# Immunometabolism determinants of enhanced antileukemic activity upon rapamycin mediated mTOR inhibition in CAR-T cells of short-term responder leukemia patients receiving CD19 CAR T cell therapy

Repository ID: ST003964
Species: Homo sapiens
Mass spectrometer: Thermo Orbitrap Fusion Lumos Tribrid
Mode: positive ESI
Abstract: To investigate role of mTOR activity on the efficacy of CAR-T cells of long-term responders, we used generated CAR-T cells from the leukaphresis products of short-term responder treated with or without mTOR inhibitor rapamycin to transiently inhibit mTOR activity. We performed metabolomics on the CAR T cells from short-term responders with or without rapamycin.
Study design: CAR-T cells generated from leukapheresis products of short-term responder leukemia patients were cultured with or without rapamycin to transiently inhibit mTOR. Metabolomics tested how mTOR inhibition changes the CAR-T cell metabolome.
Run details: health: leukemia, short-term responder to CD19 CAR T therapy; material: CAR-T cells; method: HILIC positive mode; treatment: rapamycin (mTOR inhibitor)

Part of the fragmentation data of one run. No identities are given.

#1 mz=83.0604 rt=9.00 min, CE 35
strong (>30%): 42.034

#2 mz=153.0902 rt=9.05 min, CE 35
strong (>30%): 59.060
medium (5-30%): 42.034

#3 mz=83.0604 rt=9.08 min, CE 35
strong (>30%): 42.034

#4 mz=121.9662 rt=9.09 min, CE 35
strong (>30%): 79.054 56.049 107.073 53.038 57.033 104.070

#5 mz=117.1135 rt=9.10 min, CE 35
strong (>30%): 59.060
medium (5-30%): 42.034

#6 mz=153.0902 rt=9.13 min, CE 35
strong (>30%): 59.060
medium (5-30%): 42.034

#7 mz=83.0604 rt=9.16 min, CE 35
strong (>30%): 42.034

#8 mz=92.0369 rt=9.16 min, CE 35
strong (>30%): 50.725 50.726 63.414 45.041 90.480 81.259 58.431 58.100 61.576 42.559 80.158 85.249

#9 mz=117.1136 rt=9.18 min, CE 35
strong (>30%): 59.060
medium (5-30%): 42.034

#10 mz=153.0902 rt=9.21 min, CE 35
strong (>30%): 59.060
medium (5-30%): 42.034

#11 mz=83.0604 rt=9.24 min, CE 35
strong (>30%): 42.034

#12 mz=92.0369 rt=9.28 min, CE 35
strong (>30%): 50.725 52.018 55.309 61.207 64.379 62.344

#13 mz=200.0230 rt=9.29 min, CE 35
strong (>30%): 76.928 74.096 59.060 116.971 73.903 86.028

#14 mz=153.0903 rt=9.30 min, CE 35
strong (>30%): 59.060
medium (5-30%): 42.034

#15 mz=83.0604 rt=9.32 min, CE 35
strong (>30%): 42.034

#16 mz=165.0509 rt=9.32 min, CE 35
strong (>30%): 83.060 119.019 42.034 101.008 142.034
medium (5-30%): 66.034 152.941 78.967

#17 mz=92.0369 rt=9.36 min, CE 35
strong (>30%): 72.250 42.358 83.106

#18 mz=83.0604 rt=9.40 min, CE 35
strong (>30%): 42.034

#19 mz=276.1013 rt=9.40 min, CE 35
strong (>30%): 276.101
medium (5-30%): 164.119 94.052 167.105 139.086 136.087 131.887 172.889 159.078 244.967 131.174

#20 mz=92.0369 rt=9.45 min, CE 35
strong (>30%): 44.324 74.313 76.423 55.495 60.343 51.680 46.239 87.596

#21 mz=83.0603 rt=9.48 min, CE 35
strong (>30%): 42.034

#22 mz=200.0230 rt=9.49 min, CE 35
strong (>30%): 76.928 59.060 116.971 98.975 68.050 59.017 67.975
medium (5-30%): 47.932

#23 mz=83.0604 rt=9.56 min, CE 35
strong (>30%): 42.034

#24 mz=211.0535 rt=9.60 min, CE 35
strong (>30%): 211.053 151.123 109.076 95.060 193.134
medium (5-30%): 67.054 185.799 43.018 96.068 164.893 95.927

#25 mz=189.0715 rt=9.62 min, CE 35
strong (>30%): 50.725 99.491 71.206 167.142 54.128 73.188 47.428 117.566

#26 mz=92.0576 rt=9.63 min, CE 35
strong (>30%): 92.057
medium (5-30%): 66.042 51.018 65.038 40.026

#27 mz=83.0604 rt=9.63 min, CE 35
strong (>30%): 42.034

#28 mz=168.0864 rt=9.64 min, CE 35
strong (>30%): 122.087
medium (5-30%): 105.061 121.084 95.076 104.057
weak (<5%): 94.073 80.057

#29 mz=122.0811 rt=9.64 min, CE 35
strong (>30%): 105.061
medium (5-30%): 96.052 93.061 97.056 78.042 95.076 92.058 94.073
weak (<5%): 79.045 104.058 119.068 43.037 57.033 90.024 106.048 67.927 58.899 81.897

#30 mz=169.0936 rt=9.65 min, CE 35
strong (>30%): 121.084 123.091
medium (5-30%): 122.088 169.097 117.964

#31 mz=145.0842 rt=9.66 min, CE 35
strong (>30%): 62.929 104.057 121.966
medium (5-30%): 103.955 96.052 95.049 78.042
weak (<5%): 77.038 106.048

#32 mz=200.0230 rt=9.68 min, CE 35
strong (>30%): 114.983 74.096 57.070 158.972 57.935 130.059 113.107 150.018 74.979 112.850

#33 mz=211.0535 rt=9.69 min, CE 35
strong (>30%): 211.053 193.134 95.060
medium (5-30%): 116.867 84.909 43.018 152.983

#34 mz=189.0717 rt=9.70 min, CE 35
strong (>30%): 171.057 84.999 110.993 54.957

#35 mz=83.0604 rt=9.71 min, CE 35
strong (>30%): 42.034

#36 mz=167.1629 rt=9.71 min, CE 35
strong (>30%): 121.084 104.057
medium (5-30%): 94.073
weak (<5%): 79.054 92.057 108.052

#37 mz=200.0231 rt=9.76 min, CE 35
strong (>30%): 74.096 57.070 73.956 116.985 114.983 98.975 135.819 79.078 96.134 79.969

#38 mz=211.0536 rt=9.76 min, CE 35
strong (>30%): 193.133 96.068 211.053 57.956 167.155

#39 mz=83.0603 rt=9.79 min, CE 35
strong (>30%): 42.034

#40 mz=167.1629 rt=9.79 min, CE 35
strong (>30%): 121.084
medium (5-30%): 104.057 94.073
weak (<5%): 79.054 92.057 108.052

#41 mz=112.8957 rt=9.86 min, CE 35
strong (>30%): 112.896 43.018 43.029 84.081 69.045

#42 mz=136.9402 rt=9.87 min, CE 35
strong (>30%): 92.057 94.065 81.070 82.895 109.851

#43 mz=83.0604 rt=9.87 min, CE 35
strong (>30%): 42.034

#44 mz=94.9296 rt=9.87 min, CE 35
strong (>30%): 54.034 94.929
medium (5-30%): 67.054 55.054 42.999

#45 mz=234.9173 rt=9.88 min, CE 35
strong (>30%): 136.940

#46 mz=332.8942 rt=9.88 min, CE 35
strong (>30%): 136.940
weak (<5%): 234.917

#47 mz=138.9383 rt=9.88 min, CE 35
strong (>30%): 40.961

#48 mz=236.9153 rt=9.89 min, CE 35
strong (>30%): 138.938 136.940

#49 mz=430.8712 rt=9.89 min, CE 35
strong (>30%): 136.940 234.917

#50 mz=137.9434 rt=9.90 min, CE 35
strong (>30%): 50.726 45.866 41.348
medium (5-30%): 69.475 92.775 107.178 41.118 117.478 117.615

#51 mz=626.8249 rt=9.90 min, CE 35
strong (>30%): 136.940 234.917 332.894

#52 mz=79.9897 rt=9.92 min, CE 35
strong (>30%): 56.972 72.248 74.439 72.548 74.639 58.806

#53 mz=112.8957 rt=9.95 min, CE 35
strong (>30%): 112.895 44.049 93.075 106.962 98.047 93.939 42.034

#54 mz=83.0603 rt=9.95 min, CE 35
strong (>30%): 42.034

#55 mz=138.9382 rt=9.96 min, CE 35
strong (>30%): 40.961

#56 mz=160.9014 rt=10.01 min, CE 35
strong (>30%): 72.044 116.070 160.901 71.060 45.033 44.049 64.065 68.949 43.010 111.125 115.086
medium (5-30%): 74.103 50.903

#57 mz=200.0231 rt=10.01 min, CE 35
strong (>30%): 74.096 70.065 57.935 73.956 192.196

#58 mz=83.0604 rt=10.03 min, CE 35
strong (>30%): 42.034

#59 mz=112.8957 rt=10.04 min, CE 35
strong (>30%): 112.895 43.029 44.049
medium (5-30%): 43.018 56.043 95.060

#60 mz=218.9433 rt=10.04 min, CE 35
strong (>30%): 136.940 50.726 53.014 178.287 44.203 68.738 46.569 69.709 79.237 84.845 47.117 58.390 45.294 45.820

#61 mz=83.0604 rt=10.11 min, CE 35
strong (>30%): 42.034

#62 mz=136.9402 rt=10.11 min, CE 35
strong (>30%): 94.065 92.057 81.070 43.018 94.939 68.991 111.084

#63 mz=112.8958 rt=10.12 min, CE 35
strong (>30%): 44.049 43.029 42.034 70.065 112.895 56.049 70.040 72.044 91.026 107.049

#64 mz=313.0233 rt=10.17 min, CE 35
strong (>30%): 313.023 50.725 268.518 136.262 272.351 112.895 178.411 187.535 145.012 87.333 121.265 167.744 172.542 82.488 121.750 99.628

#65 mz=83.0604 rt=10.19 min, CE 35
strong (>30%): 42.034

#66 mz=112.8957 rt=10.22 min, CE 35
strong (>30%): 44.049 43.029 42.034 43.018 95.060 69.045 89.090

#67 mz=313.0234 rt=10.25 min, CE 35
strong (>30%): 313.022 283.013 59.060 64.046 252.177 59.037 291.818 76.997

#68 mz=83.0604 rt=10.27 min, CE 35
strong (>30%): 42.034

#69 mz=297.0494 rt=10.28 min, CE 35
strong (>30%): 126.078 59.060 153.102 257.055
medium (5-30%): 150.960 57.060 174.177 168.210 93.083

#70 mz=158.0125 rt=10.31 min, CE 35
strong (>30%): 58.065
medium (5-30%): 57.070 81.070 85.065

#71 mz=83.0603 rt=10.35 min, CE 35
strong (>30%): 42.034

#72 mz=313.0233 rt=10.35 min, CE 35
strong (>30%): 295.012 128.038 234.099 59.060 61.917 59.899 131.033

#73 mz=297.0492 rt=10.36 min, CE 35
strong (>30%): 126.079 59.060 153.102 271.940 135.081

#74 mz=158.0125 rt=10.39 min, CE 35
strong (>30%): 58.065
medium (5-30%): 119.076 52.936 87.921
